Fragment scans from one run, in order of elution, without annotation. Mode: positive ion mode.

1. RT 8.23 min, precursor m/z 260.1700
```
217.0911;999
118.9242;773
215.0936;700
119.0878;639
215.1455;608
216.1814;546
136.9309;519
91.0533;484
159.0216;484
161.0978;453
133.1010;412
125.0933;391
117.0673;381
246.1216;381
159.1089;371
176.0606;371
230.1033;371
161.1259;350
164.1134;350
156.0892;340
217.0773;319
257.1293;319
214.1618;309
147.0089;288
171.1229;288
144.0902;278
257.2652;278
105.0711;268
200.0888;268
128.0546;257
193.0417;257
199.1315;257
218.1008;257
161.0869;237
245.1174;237
204.0865;227
```

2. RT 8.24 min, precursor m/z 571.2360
```
353.2295;999
312.0832;654
121.0712;548
409.1935;451
181.1199;442
549.0919;416
527.2878;362
542.2708;362
59.0553;354
266.1343;354
427.7776;336
359.2972;309
348.1418;301
417.1538;301
183.1063;292
473.1905;292
532.0588;274
261.1114;265
363.1646;265
418.2457;265
461.0345;265
173.1415;256
339.2213;256
214.2135;248
425.2424;248
522.7210;248
189.0581;239
215.0170;239
336.2385;239
513.2211;239
114.0959;230
195.1014;230
143.0708;221
335.1214;221
157.0484;212
159.0853;212
```

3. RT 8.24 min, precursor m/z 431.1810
```
373.2496;999
251.1293;994
141.0197;369
107.0901;327
284.1270;327
349.1317;294
195.0985;285
260.1586;269
141.0072;260
214.0837;252
219.1235;252
315.2266;252
83.0903;235
278.1506;235
390.2344;235
321.2641;227
147.0443;218
335.1927;218
197.1247;210
220.1688;210
125.0975;201
287.1854;201
317.2004;201
343.2547;201
358.2786;201
371.1844;201
208.0674;193
274.1513;193
338.1647;193
390.2014;193
88.0790;185
147.1198;185
261.1061;185
366.2383;185
413.1732;185
251.1418;176
```

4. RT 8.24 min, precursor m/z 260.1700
```
217.0915;999
161.1019;936
132.0722;405
159.0223;342
202.0521;342
145.0259;333
121.1026;324
157.0913;315
178.1334;315
110.0576;306
178.1270;306
233.1353;297
137.0453;261
91.0533;252
117.0710;252
219.1326;252
230.1003;252
131.0840;243
218.1046;243
83.0814;234
118.0801;234
150.1245;225
187.1261;225
128.0593;216
135.0878;216
165.1138;216
197.0865;216
235.0560;216
168.0770;207
119.0786;198
186.1396;198
244.0972;198
92.0519;189
143.0875;189
159.1158;189
218.0896;189
```

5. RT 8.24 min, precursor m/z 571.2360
```
493.7455;999
209.1039;933
525.2427;802
229.1266;723
315.2562;710
511.2293;618
358.1389;526
403.1988;526
491.2268;513
410.2795;500
556.9232;500
295.1286;486
149.0206;447
323.1675;447
172.1386;434
464.9735;434
455.0878;420
526.2792;420
247.1394;407
438.0908;407
458.1715;407
224.1150;394
437.2274;381
498.2481;381
262.0914;368
408.2257;368
479.5789;355
225.0938;342
238.0605;342
484.1450;329
553.3343;329
166.1080;316
291.0842;316
325.1232;316
408.2937;316
488.2060;316
```

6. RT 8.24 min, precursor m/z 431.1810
```
345.1055;999
292.1263;798
121.1090;734
349.1226;708
255.1784;541
391.1599;541
251.1239;489
413.3545;489
414.1810;489
173.1380;464
384.2289;438
246.1231;425
385.2362;425
265.1605;412
373.2390;412
163.1142;399
345.0928;399
272.2085;386
196.0859;373
286.0898;373
266.0644;360
296.1196;360
298.9027;360
161.0206;348
263.1644;335
297.0348;335
331.8048;335
387.3034;335
391.0262;335
163.1231;322
207.0679;322
260.1653;322
372.1826;322
219.1024;309
265.1432;309
385.2054;309
```

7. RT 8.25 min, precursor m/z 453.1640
```
303.1180;999
424.8023;999
170.1293;981
215.0732;981
319.1469;981
373.2420;962
404.2444;835
412.1927;781
412.2314;708
263.1650;654
233.1425;636
143.0860;618
397.7739;581
149.1366;545
263.1784;545
343.2188;545
395.0948;527
88.0878;490
133.0583;490
230.1571;490
280.1141;490
304.1095;490
323.1230;490
303.1280;480
182.0454;472
245.0852;472
261.1990;472
161.0495;436
315.1449;436
367.1851;436
393.2020;436
413.0981;436
435.2087;436
290.0954;418
367.1440;418
371.2139;418
```

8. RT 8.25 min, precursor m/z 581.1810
```
267.1324;999
229.0360;929
434.3029;872
440.1829;760
385.1635;661
207.0613;647
309.1750;577
385.1995;549
269.1507;535
563.3215;535
476.2690;506
197.1376;492
403.1327;492
253.0312;478
437.1494;478
461.2255;450
260.0687;436
518.1115;422
534.3447;422
124.0787;408
241.0354;408
456.7579;408
514.7602;394
343.2527;380
416.2565;380
550.2498;380
453.1111;366
229.0483;361
121.0589;352
264.1964;352
408.1469;352
448.0028;352
469.1175;352
125.0396;338
358.1393;338
```

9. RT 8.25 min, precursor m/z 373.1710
```
267.0061;999
266.9948;367
332.1917;287
268.0023;224
286.1886;224
181.1121;215
149.1420;206
95.0811;201
250.9797;184
73.0480;179
177.1278;175
348.1273;152
256.2387;148
281.2018;130
108.0805;125
234.1633;125
165.0554;121
284.1418;116
253.1093;112
327.2014;112
132.0935;107
190.0840;107
247.1711;107
331.1836;107
368.4130;107
199.0728;98
229.1540;98
248.1552;98
268.2635;98
271.8564;98
119.0893;94
200.1424;94
206.0399;94
268.9939;94
291.1802;94
356.2221;94
```

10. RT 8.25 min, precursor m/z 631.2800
```
631.2889;999
449.9160;87
483.2899;79
589.8057;76
372.2357;71
549.1334;71
381.1830;62
266.1722;61
298.2210;56
381.2120;56
340.1396;53
526.7726;53
563.2907;53
465.9040;51
606.3509;51
426.1731;50
586.2261;50
591.1937;48
121.0686;47
478.2037;45
529.9249;45
184.1195;44
303.1569;44
431.1769;44
524.7990;44
590.9354;44
215.0920;42
305.1195;42
316.0984;42
361.2090;40
381.1245;40
466.2247;40
132.0777;39
224.8941;39
449.0324;39
573.1739;39
```

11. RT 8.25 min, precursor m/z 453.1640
```
412.2024;999
394.2671;786
412.2197;673
413.2322;587
304.2097;554
395.1686;509
271.0224;498
413.1956;498
239.1197;476
106.0416;465
123.0525;410
55.0541;387
98.0928;366
179.1142;343
259.1913;343
216.1074;310
123.1194;299
149.0263;288
235.1446;288
417.2059;288
195.1723;277
271.1722;277
321.1380;277
287.1069;266
268.2683;255
291.2221;255
327.1468;255
389.2900;255
264.1653;244
306.1696;244
325.1952;244
365.2379;244
145.1063;233
209.1351;233
234.0029;233
299.1392;233
```

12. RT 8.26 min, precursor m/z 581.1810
```
521.3792;999
324.2589;808
403.0973;772
269.1505;754
367.1214;608
131.0742;552
420.2215;518
458.7139;463
435.0521;427
253.1170;418
350.0721;409
385.1627;408
105.0690;381
197.0424;354
523.1608;318
537.2868;309
209.0729;300
329.2155;300
239.1329;291
465.1602;291
539.8570;282
119.0793;254
255.1490;254
300.1768;254
326.0917;254
362.2416;245
386.1810;245
536.9536;245
229.0466;236
370.1614;227
406.1505;227
149.0253;218
175.0971;218
383.1522;218
385.1778;218
399.9894;218
```

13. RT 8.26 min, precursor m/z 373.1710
```
266.9988;999
256.2378;357
83.0878;270
332.1816;220
91.0570;215
135.1174;215
332.1929;211
333.1254;188
119.0836;183
267.9958;170
152.1071;165
355.0632;165
291.1705;158
210.1843;156
105.0728;147
123.0784;142
287.0992;137
90.0583;128
204.1554;128
271.1653;128
232.1164;124
306.2071;124
265.8689;119
193.0451;115
257.9286;115
137.1023;110
141.0528;110
218.0872;110
244.1128;110
149.0846;105
355.1736;105
373.1757;105
273.2204;96
129.1505;92
164.0804;92
211.2129;92
```

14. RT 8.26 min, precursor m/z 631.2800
```
631.2767;999
328.1624;451
627.4857;267
531.0985;257
352.1962;233
613.2899;218
385.2194;213
97.0677;198
361.1737;198
146.0947;183
225.0473;178
344.2043;178
353.2430;168
467.3669;168
378.1465;158
267.1114;152
542.2251;139
585.0611;139
225.1230;134
434.2879;134
210.1512;129
455.7031;129
209.0333;124
459.2034;124
499.2249;124
516.2266;124
517.2330;124
585.2297;124
622.8606;124
197.1066;119
200.0083;119
239.2008;119
363.1235;119
542.2522;119
263.0661;114
441.2808;114
```

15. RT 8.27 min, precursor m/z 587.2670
```
149.0320;999
387.2176;967
306.2407;870
357.7150;822
529.2746;661
413.1158;645
413.1440;612
506.2858;612
436.2030;564
455.2740;548
473.0981;548
268.1295;532
470.0226;532
570.4042;532
207.0606;500
366.2299;500
550.7765;500
248.1056;483
391.1484;483
543.3137;483
335.2167;467
266.0987;451
279.1263;451
200.1010;419
434.4988;419
201.1355;403
376.6929;403
157.0506;387
228.0621;387
255.0387;387
366.1945;387
475.2712;387
578.3765;387
464.7259;371
529.7352;371
551.2386;371
```

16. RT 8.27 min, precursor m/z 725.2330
```
725.2417;999
653.7659;114
207.0659;81
553.3333;39
425.1406;33
215.0861;29
695.8087;29
363.6643;26
469.1845;25
525.2952;24
366.1292;23
601.9765;23
568.7951;22
579.2739;21
686.1929;21
230.0516;20
320.6749;19
466.9909;19
323.1446;19
376.2498;19
382.1635;19
625.1241;19
373.1508;18
391.8250;18
535.5823;18
642.2419;17
670.4720;17
211.1023;16
265.1043;16
523.1694;16
411.2009;15
538.3965;15
611.0699;15
632.2783;15
666.1880;15
700.7135;15
```

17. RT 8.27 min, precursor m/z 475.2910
```
181.0922;999
208.0535;487
444.2684;435
376.2820;427
419.1958;427
355.2175;393
175.0834;384
141.1310;376
311.2777;359
430.3107;354
342.3303;350
122.0432;342
295.2514;337
430.2975;303
396.2569;290
312.1087;282
295.2423;273
431.2759;273
414.2263;265
415.2487;265
167.1247;256
421.1456;248
340.1525;239
437.2525;239
457.3897;239
147.0839;230
209.0793;230
215.0336;230
269.1046;230
370.2765;230
250.2270;213
347.1927;213
380.2832;213
418.2010;213
107.0830;205
160.0380;205
```

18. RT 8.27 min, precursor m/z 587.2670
```
439.7032;999
506.7612;785
149.0352;630
269.1178;630
339.2027;618
484.7473;571
381.3077;559
231.1695;547
383.2394;452
527.3104;440
563.8000;404
474.2870;392
361.2089;369
529.2597;357
149.0225;351
413.1318;321
517.1624;321
569.2451;321
131.0480;309
165.0928;309
302.1382;309
337.1631;309
403.1539;309
569.3260;309
305.1539;297
363.2064;297
366.2346;297
444.1845;297
487.2816;297
541.7802;297
233.0805;285
250.1790;285
527.2213;285
```

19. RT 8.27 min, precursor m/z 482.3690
```
114.0968;999
294.2425;536
194.1519;507
311.2682;383
312.2519;342
293.2657;311
328.2942;270
197.1795;265
140.9627;176
114.1073;173
312.2902;173
83.0922;170
149.1354;170
293.2529;153
329.2777;144
195.1618;138
383.1623;132
346.1078;130
115.1365;124
131.1192;124
166.1632;124
125.0664;115
251.0327;112
313.2680;109
198.1881;104
276.8270;98
359.1965;98
432.2758;98
473.3851;95
73.0729;95
206.1886;95
305.1445;95
367.3459;95
221.0903;92
295.2595;92
377.8297;92
```

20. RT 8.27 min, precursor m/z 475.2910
```
310.2807;999
311.2711;795
293.0968;609
144.1118;406
205.0952;308
212.0998;301
310.2656;289
458.2969;277
441.1976;271
127.0289;252
285.2351;240
397.2429;228
230.0361;215
330.1660;215
214.1247;203
369.3493;191
207.1141;172
277.1436;172
433.2468;172
194.1501;166
272.2434;166
357.7205;166
80.0235;160
102.0651;154
228.2675;154
259.1709;154
283.2414;154
288.9458;154
344.1966;154
351.1551;154
451.1506;154
265.1497;148
312.2309;148
430.1771;148
434.2936;148
171.0093;141
```

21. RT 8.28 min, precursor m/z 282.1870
```
163.1131;999
163.1066;359
264.1785;259
107.0868;198
191.1056;174
105.0667;164
145.1002;152
185.0990;148
236.1630;143
238.1645;138
120.0511;136
106.0679;133
135.0901;129
117.0647;121
241.2418;119
134.1032;117
241.1648;107
198.1315;105
121.0682;100
239.1465;100
189.0185;98
252.1720;98
196.1079;90
166.0772;88
173.1360;88
222.0997;88
83.0816;86
171.1047;86
170.1017;81
159.0828;79
260.1310;74
109.1003;71
136.0244;71
164.1166;69
55.0555;67
197.1160;67
```

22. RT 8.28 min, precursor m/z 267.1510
```
171.1062;999
161.1333;873
217.1972;865
119.0890;748
226.1621;655
212.1060;593
95.0892;547
252.1013;546
224.1407;499
121.1031;491
133.1109;491
218.2000;483
249.1811;483
122.1013;437
196.1059;429
103.0216;400
199.1351;374
197.1285;367
198.1268;359
109.1006;356
237.0799;351
219.1290;320
119.0830;299
171.1131;291
123.1201;290
210.1273;288
117.0698;281
118.0819;281
159.1193;281
148.1205;273
188.0550;273
220.1167;257
211.1304;250
95.0932;243
161.1428;242
153.1281;234
```

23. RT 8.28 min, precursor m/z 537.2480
```
327.1393;999
455.2107;201
296.2405;179
328.1414;153
279.1882;150
519.2786;150
529.2903;145
335.2169;107
305.1186;102
439.2540;100
237.1163;92
439.2685;89
343.2518;87
502.9336;87
437.2260;85
181.0838;80
405.2352;80
449.2829;80
519.6942;78
377.1687;75
313.1431;73
351.1358;73
122.1136;70
323.1538;70
439.2986;70
519.3080;70
225.0622;68
357.2594;63
220.0967;61
229.1302;61
245.0768;61
247.1142;61
279.1504;61
217.0109;58
229.1524;58
299.2106;58
```

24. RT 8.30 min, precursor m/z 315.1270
```
163.1142;999
275.1460;520
286.2235;373
187.1161;340
177.0905;326
218.1530;300
121.0669;293
233.0410;293
256.1078;266
135.0853;260
159.0453;240
188.1114;233
227.1777;233
204.9814;220
213.1223;220
193.1295;213
300.2390;213
272.1385;206
149.0996;200
169.0989;180
147.0813;173
193.0455;173
227.1135;173
250.2692;173
107.0913;167
154.0018;167
298.2185;167
147.1098;160
160.1093;160
298.1256;160
107.0439;153
146.0938;153
274.1851;153
177.0676;147
119.0822;142
119.0872;142
```

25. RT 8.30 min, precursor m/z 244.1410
```
162.0914;999
144.0802;286
145.0651;190
163.0965;61
119.0931;50
147.0670;48
117.0692;47
202.1287;46
127.0570;40
117.0754;38
186.1337;37
115.0515;35
216.0681;35
110.1054;26
145.0784;25
200.0449;25
109.1016;24
160.0717;24
105.0694;22
227.1356;22
157.1138;21
71.0929;20
119.0846;19
133.0780;17
117.0843;16
226.1598;15
228.0715;15
95.0870;15
121.0674;15
186.0778;15
145.0068;14
110.9710;14
171.1105;14
143.0704;13
185.1336;13
110.1128;12
```

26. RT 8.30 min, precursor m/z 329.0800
```
163.1138;999
289.1606;587
191.1133;443
163.1215;272
164.1197;212
147.1208;161
145.1016;151
199.1554;141
163.0728;138
158.9741;125
223.1355;114
218.1879;109
242.1875;100
135.0757;96
155.1259;96
202.1437;96
270.1433;96
252.1972;93
177.1104;90
195.0945;90
273.1343;90
214.1464;87
149.0758;83
175.1152;80
176.1222;80
256.1626;80
205.1021;77
217.1857;77
243.1668;77
299.1603;77
149.1289;74
201.0506;74
230.1577;71
248.2400;71
120.0453;67
131.0825;67
```

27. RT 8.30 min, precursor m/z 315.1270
```
163.1106;999
191.1041;314
77.0431;272
275.1473;235
147.1228;226
217.0844;225
187.1126;212
164.1204;182
135.1158;175
86.1005;155
269.1664;145
109.0670;141
217.1839;135
117.0712;131
211.0365;124
219.1064;121
191.1132;121
255.2229;118
183.0948;114
234.2251;111
188.1168;110
147.1163;104
288.2009;101
134.1008;94
216.1708;94
159.1167;91
178.0969;91
125.0566;87
164.1082;84
135.1210;83
99.0666;81
133.0650;81
159.0440;81
174.1333;81
184.0884;81
206.0795;81
```

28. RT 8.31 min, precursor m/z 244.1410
```
162.0927;999
144.0800;206
145.0654;203
117.0726;169
144.0860;93
163.0992;74
110.1112;73
119.0850;55
226.1543;37
188.1158;35
147.0706;35
81.0697;34
119.0948;32
116.9357;31
78.0513;28
229.0689;25
115.0559;25
153.1160;24
109.0980;20
163.0892;20
158.0140;20
215.0902;19
187.1346;18
101.9460;17
187.1028;15
83.0880;15
135.0958;15
95.0894;14
176.0559;14
102.9483;14
227.1943;14
116.0720;13
169.1211;13
146.0909;13
174.1241;13
202.0669;13
```

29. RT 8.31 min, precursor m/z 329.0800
```
163.1074;999
121.1032;937
163.1188;899
177.1293;697
121.0668;666
312.2799;666
209.1195;656
118.0722;593
90.0972;510
191.1119;500
145.1049;489
191.1022;455
288.1942;448
289.1751;442
135.0889;406
283.2634;406
135.1193;385
121.1086;364
289.1629;360
144.0814;354
198.1001;354
122.1110;344
164.1245;344
209.0970;344
107.0913;333
289.1515;322
286.1335;312
192.1394;291
205.1207;281
205.1280;281
265.1432;281
131.0970;271
175.0441;271
284.0415;271
118.0507;250
148.0802;250
```

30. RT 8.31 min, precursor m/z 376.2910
```
240.2705;999
135.0450;282
127.1235;102
241.2779;94
125.1011;81
222.0816;75
205.0436;70
266.1023;62
295.1522;60
242.2850;57
136.0540;55
348.2570;54
135.0532;53
58.0628;51
224.1391;47
232.9821;47
107.0604;45
197.0644;43
278.9605;43
332.1719;43
133.0632;40
205.0901;40
247.1070;40
72.0766;38
182.0620;38
320.1607;38
135.1140;37
310.3187;37
223.0789;36
261.0473;36
173.0484;34
197.0377;34
235.0484;34
107.0502;33
155.0830;33
284.2809;33
```

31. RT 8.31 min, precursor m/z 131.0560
```
91.0550;999
115.0536;398
116.0667;289
116.0594;160
92.0590;92
124.9668;86
103.0543;85
128.0712;76
122.9728;69
81.9428;64
129.0678;50
89.0385;44
92.0543;44
122.9664;41
104.0621;39
124.9591;39
69.9944;37
99.9488;36
127.0594;32
97.9467;31
114.0494;31
99.9435;30
128.0562;29
68.9922;28
77.0408;27
98.9796;27
103.0611;25
57.9382;24
98.9603;24
```

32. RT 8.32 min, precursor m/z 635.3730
```
207.0766;999
453.1454;886
467.7681;782
404.2495;753
169.0032;723
343.2009;605
418.2740;605
255.1078;590
315.1939;576
488.2917;576
207.0653;551
146.1107;546
140.0696;487
513.4452;487
296.1159;472
307.1888;457
532.2576;457
197.1161;443
563.3678;443
623.3587;428
143.0342;413
412.1544;413
621.2888;413
339.2428;398
153.0848;384
166.1215;369
209.9525;369
452.2255;369
469.2097;369
83.0847;354
349.2280;354
251.0933;339
357.2074;339
187.0315;325
352.1127;325
594.3074;325
```

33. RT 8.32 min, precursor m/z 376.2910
```
240.2688;999
135.0452;258
241.2712;218
314.2770;209
257.1088;140
135.0398;124
119.0785;112
359.1773;101
180.1035;89
314.2162;85
331.1781;85
242.2933;83
240.0864;78
257.1354;78
299.3046;78
190.0762;76
285.1477;76
289.1539;76
175.1604;73
314.2674;73
166.1018;71
187.1211;71
152.1253;67
107.0873;64
335.2093;64
124.0432;62
166.0688;60
214.1552;60
251.0383;60
209.0269;57
259.8881;57
302.1799;57
337.1530;57
341.2633;57
91.0507;55
107.0513;55
```

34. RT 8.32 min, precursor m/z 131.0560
```
91.0554;999
115.0568;473
124.9663;251
116.0619;225
103.0588;116
124.9741;102
103.0528;93
129.0648;49
128.0675;44
100.9589;43
63.0266;40
127.0599;40
126.9595;34
97.9537;32
65.0343;31
83.9363;31
62.0155;30
92.0542;27
127.0485;27
122.9613;26
59.9339;24
80.9431;24
98.9509;24
98.9671;24
```

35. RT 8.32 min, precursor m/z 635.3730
```
444.3012;999
563.3874;829
363.1284;606
413.1085;415
207.0601;404
477.7707;404
566.3807;393
472.3502;351
457.7117;340
246.1578;329
525.3285;329
304.1219;319
457.1508;308
494.4392;308
575.2936;298
228.1137;287
517.1747;287
187.0565;276
188.0784;276
502.9445;276
553.8663;276
197.0949;266
238.2172;266
491.2188;266
549.1887;266
553.1013;266
553.9560;266
255.1273;255
408.2688;255
435.2352;255
537.2562;255
576.3348;255
379.2473;245
455.3173;245
568.7504;245
159.0766;234
```

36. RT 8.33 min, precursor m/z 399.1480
```
359.2246;999
381.2905;289
359.2054;267
114.0878;245
364.3326;240
119.0885;230
123.0802;211
181.0710;201
301.1637;191
316.2413;176
325.1998;176
326.1487;176
308.1047;162
363.3132;162
175.1098;147
345.2309;142
322.1195;142
102.0214;137
209.1216;137
314.1830;137
336.1818;137
360.2067;137
262.1118;132
296.2961;127
363.1987;122
207.0676;118
285.0973;118
111.0490;113
152.0369;113
191.1058;113
152.9993;108
256.0958;108
349.0305;108
358.2169;108
382.1740;108
190.1136;103
```

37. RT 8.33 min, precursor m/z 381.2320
```
171.0648;999
325.1832;129
221.1390;117
381.2362;102
341.1867;92
251.1487;89
314.1871;87
224.1665;85
253.0756;75
172.0631;73
346.2710;73
136.0577;69
295.1670;69
340.2313;63
269.0886;56
285.1118;56
183.0827;54
273.0318;54
185.1569;52
221.0597;52
303.1667;52
341.1687;52
345.2598;52
150.1049;50
198.1309;50
250.1110;50
297.2019;48
149.0212;46
152.1107;46
169.1039;46
185.1295;46
201.1370;46
255.9684;46
173.0712;44
263.0187;44
263.1392;44
```

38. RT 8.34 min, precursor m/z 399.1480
```
359.2247;999
358.2765;505
209.1784;250
241.0944;238
265.1313;216
284.1819;216
335.1843;204
358.0709;193
359.1999;187
247.1696;176
309.2263;170
279.1102;165
338.2487;165
190.1249;153
245.1954;148
318.2314;142
331.2503;142
399.1455;142
173.1017;136
234.2028;136
363.2187;136
139.0754;131
199.0200;131
245.1184;131
306.1417;131
336.2647;131
219.1866;125
253.0850;125
364.1986;125
206.0810;119
310.1964;119
314.1850;119
318.2429;119
330.2180;119
133.0945;114
161.0616;114
```

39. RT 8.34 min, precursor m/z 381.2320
```
171.0642;999
263.1725;157
159.1141;118
329.2686;111
341.1823;111
119.0877;100
249.0775;93
325.1645;93
189.0523;89
151.1239;86
241.1878;85
255.1164;75
276.2357;75
322.9378;75
123.1199;73
153.0163;70
230.1453;68
308.0479;66
191.1829;64
235.1325;64
313.1049;64
121.1012;61
208.1268;61
173.0875;61
109.1041;59
190.1672;59
237.0989;59
223.1174;57
261.1159;57
323.2372;57
149.0312;55
167.0315;55
241.1779;55
137.0649;52
141.1380;52
320.2950;52
```

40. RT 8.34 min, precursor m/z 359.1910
```
121.1029;999
359.1945;895
278.8510;746
260.1340;656
245.1890;611
289.1796;522
342.2075;522
107.0181;477
111.0882;477
271.2007;447
220.0667;432
309.1641;418
126.0679;388
253.1616;358
314.1613;358
181.0887;343
240.8521;343
260.0815;343
275.1889;343
120.0905;328
273.1542;328
278.1847;328
342.3357;327
91.0548;313
159.1149;313
278.2144;313
283.1286;313
342.3248;300
137.0588;298
187.0729;298
217.0479;298
225.1605;298
227.0618;298
98.9820;283
123.1202;283
187.1519;283
```

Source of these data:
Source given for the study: cover crops
Preparation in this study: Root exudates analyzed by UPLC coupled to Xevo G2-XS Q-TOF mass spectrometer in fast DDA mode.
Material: root exudate
Dataset: CoverCrop RootExudates LCMS/MS DDA
Repository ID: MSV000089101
